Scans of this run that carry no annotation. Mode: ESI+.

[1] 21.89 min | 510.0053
120.0773, 29
133.1143, 40
156.0763, 26
160.0964, 26
175.0896, 29
182.0817, 29
188.0938, 27
198.1308, 29
199.1798, 27
207.1320, 34
215.1369, 37
219.1636, 26
221.0871, 29
226.1568, 29
246.1202, 29
261.1671, 27
272.1740, 27
288.1654, 27
313.1557, 30
313.1979, 27
315.0940, 27
325.1188, 33
341.1552, 30
356.1678, 28
362.1569, 33
365.1221, 28
371.1652, 27
372.2655, 31
395.1202, 27
401.2483, 28
452.0854, 31
466.1706, 27
497.6957, 33
507.2643, 100
507.7849, 28
508.2762, 27

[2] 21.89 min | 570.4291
159.0816, 22
166.0921, 40
169.1393, 24
185.1764, 20
186.1192, 21
188.0202, 21
200.1435, 23
201.0701, 22
201.1236, 21
213.1622, 68
227.1768, 37
229.1574, 20
231.1718, 28
233.1352, 29
235.1059, 37
246.1046, 24
260.2007, 22
270.1178, 24
283.1839, 20
326.2406, 51
330.0817, 20
333.3410, 21
340.2614, 88
341.2688, 51
342.2526, 26
344.2514, 29
358.1156, 20
422.1863, 21
438.1373, 25
439.3267, 100
446.2405, 22
453.2573, 21
459.7232, 26
461.1825, 22
514.3387, 24
566.2147, 67

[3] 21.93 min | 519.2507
57.9158, 15
77.8981, 13
120.0359, 13
120.0812, 100
121.0805, 22
132.0990, 29
140.1045, 16
141.8445, 14
142.0625, 14
143.0858, 16
158.0650, 13
160.1014, 13
166.0876, 13
166.1069, 26
167.0834, 21
170.1236, 15
175.0317, 16
177.1082, 13
195.0793, 23
197.1290, 16
223.0694, 17
225.1352, 13
233.1595, 13
241.0866, 24
245.1292, 14
261.0931, 14
279.1691, 45
302.1145, 21
323.1391, 15
366.1942, 15
387.1510, 15
391.1556, 18
416.2464, 14
419.1887, 15
440.1665, 13
517.2062, 25

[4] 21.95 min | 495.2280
120.0844, 4
121.0252, 4
137.8169, 4
138.0533, 8
138.0901, 4
140.0669, 5
142.0625, 3
143.1191, 3
155.0868, 3
170.0536, 3
171.0994, 3
209.0595, 3
233.0563, 3
235.1250, 4
237.1205, 22
242.1003, 3
248.0268, 3
279.1369, 3
291.0368, 4
293.0338, 4
299.1002, 20
300.1017, 6
315.1116, 3
346.2313, 4
350.1407, 3
360.1165, 5
378.1450, 7
383.2213, 3
395.1676, 3
396.1542, 100
397.1556, 21
398.1513, 5
449.2181, 4
493.2804, 6
493.2918, 6
495.2239, 50

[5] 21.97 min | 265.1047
117.9345, 46
121.9764, 47
122.8608, 42
122.9911, 46
124.9769, 55
140.0033, 49
143.0620, 44
154.9785, 43
158.9688, 44
159.0390, 60
164.0256, 100
164.9481, 51
170.0640, 47
182.9081, 49
182.9939, 48
184.9194, 46
194.9094, 47
198.0281, 43
206.8945, 80
208.9244, 43
209.0461, 48
212.9269, 44
213.0345, 44
217.9845, 46
222.1202, 50
224.0268, 48
226.0491, 49
226.9330, 49
230.9303, 49
236.9458, 46
238.2422, 54
245.1044, 65
248.9452, 50
249.2370, 49
255.9301, 45
263.1560, 50

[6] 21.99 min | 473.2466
58.9631, 6
59.9598, 6
120.0818, 21
122.0862, 6
162.0649, 5
162.0846, 9
163.0917, 7
169.1337, 13
183.1445, 6
186.0931, 8
188.0767, 6
199.0676, 5
207.1034, 6
208.0964, 5
215.1393, 100
216.1457, 19
226.1120, 6
231.1126, 42
240.1181, 6
251.1115, 6
251.1355, 6
256.0987, 6
259.1037, 7
265.1119, 7
268.0402, 6
280.0674, 5
293.0627, 5
328.0943, 5
339.6629, 5
354.9319, 5
362.1703, 19
363.1664, 5
364.1232, 5
391.1709, 7
404.6851, 5
471.2122, 8

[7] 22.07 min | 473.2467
117.0703, 14
147.9211, 13
166.0912, 14
171.0639, 15
187.8404, 17
214.9162, 15
215.1389, 100
215.1670, 19
216.1407, 21
221.0783, 14
231.1192, 13
231.9770, 13
245.1823, 15
249.1147, 14
259.1120, 20
261.9518, 15
270.9784, 14
286.1632, 13
303.1247, 16
306.2032, 14
308.1582, 13
311.1078, 14
330.2409, 13
334.1222, 15
347.0755, 13
350.8009, 14
352.7103, 14
355.1684, 49
356.1615, 16
393.4837, 15
409.6845, 14
413.1894, 14
421.1943, 17
442.6566, 13
469.2126, 16
471.2600, 35

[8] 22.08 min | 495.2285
118.9452, 29
120.0781, 44
122.0335, 29
136.0821, 24
150.0545, 26
153.0482, 26
159.0942, 24
227.1028, 29
235.1190, 23
253.1227, 24
260.0982, 26
264.0898, 27
293.1104, 23
304.1591, 24
340.1441, 28
348.0393, 23
351.8892, 24
354.6848, 25
356.9127, 30
368.0461, 30
368.6834, 24
370.6676, 34
377.8802, 28
379.1040, 38
379.4085, 24
395.1674, 24
399.1760, 24
399.9908, 24
412.1487, 30
419.2215, 24
452.6778, 27
453.1009, 30
493.2708, 57
493.2908, 49
493.3003, 44
495.2232, 100

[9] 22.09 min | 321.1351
98.8574, 38
117.0638, 47
141.0925, 41
142.0507, 39
152.0879, 44
172.1005, 39
180.9473, 50
198.0450, 44
198.9891, 40
206.0574, 43
228.9073, 42
229.1028, 38
233.0503, 40
234.9035, 43
235.9674, 60
253.0183, 47
256.9077, 39
258.2448, 46
259.1403, 45
261.0876, 39
261.9937, 43
262.8956, 43
263.0375, 40
264.9662, 39
273.0409, 39
276.9118, 68
279.1232, 39
283.0636, 41
290.1021, 43
293.0376, 41
297.2406, 47
298.1159, 44
302.1527, 38
312.9131, 50
317.1964, 40
321.1339, 100

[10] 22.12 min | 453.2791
120.0820, 15
129.0824, 19
133.0822, 15
157.0591, 12
158.9768, 30
162.0759, 58
166.0911, 16
180.1244, 13
200.1351, 11
225.1323, 11
227.1151, 11
229.1550, 100
230.1488, 12
231.1677, 13
233.1733, 12
235.1128, 11
245.1868, 12
261.9839, 13
275.0412, 46
276.0396, 28
277.0378, 68
279.0371, 11
310.2156, 18
328.1699, 12
335.1623, 12
352.2510, 13
362.2515, 11
367.8372, 13
369.1528, 12
374.1900, 12
377.6567, 12
379.1566, 12
406.6509, 25
436.1119, 19
450.2381, 16
451.3394, 23

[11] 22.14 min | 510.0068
120.0906, 51
133.0867, 48
145.1026, 45
161.0966, 42
166.0674, 39
175.9614, 41
188.1018, 50
195.0758, 45
203.0609, 39
213.1240, 41
221.1490, 39
229.1577, 44
231.1748, 42
251.1049, 41
275.0979, 53
288.1407, 41
311.0968, 45
312.0726, 51
314.1520, 45
315.1483, 42
320.7770, 49
324.1834, 43
335.0455, 48
356.1688, 49
362.7093, 50
372.1731, 46
388.1764, 45
396.4034, 45
407.1363, 40
416.9888, 45
470.1785, 43
476.1574, 39
491.0857, 39
493.1942, 71
507.2742, 100
508.2454, 58

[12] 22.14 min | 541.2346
120.0795, 48
121.0841, 14
126.0282, 12
136.0771, 12
159.0947, 56
159.1216, 12
169.0667, 12
169.1298, 17
186.0838, 12
187.0888, 19
188.0679, 17
201.1297, 15
202.1145, 13
213.1066, 14
215.1375, 12
227.0663, 15
243.1376, 14
245.1882, 12
259.1175, 20
263.0669, 51
264.0764, 21
281.0029, 13
281.0757, 54
282.0753, 15
297.1511, 12
301.1545, 28
352.3738, 14
386.4770, 21
410.1349, 14
428.1376, 100
429.1478, 32
430.1552, 21
509.9039, 14
537.3319, 21
538.2786, 15
541.2283, 37

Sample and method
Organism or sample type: Homo sapiens
MS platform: maXis
Preparation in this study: Sputum collected in liquid nitrogen dewar; extracted with ethyl acetate and methanol; 1 hour HPLC run on maXis QTOF.
Material: sputum
Clinical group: cystic fibrosis
Method: maXis, HPLC 1 hour
Project: HPLC CF Sputa Ex v St May 2014 maxis
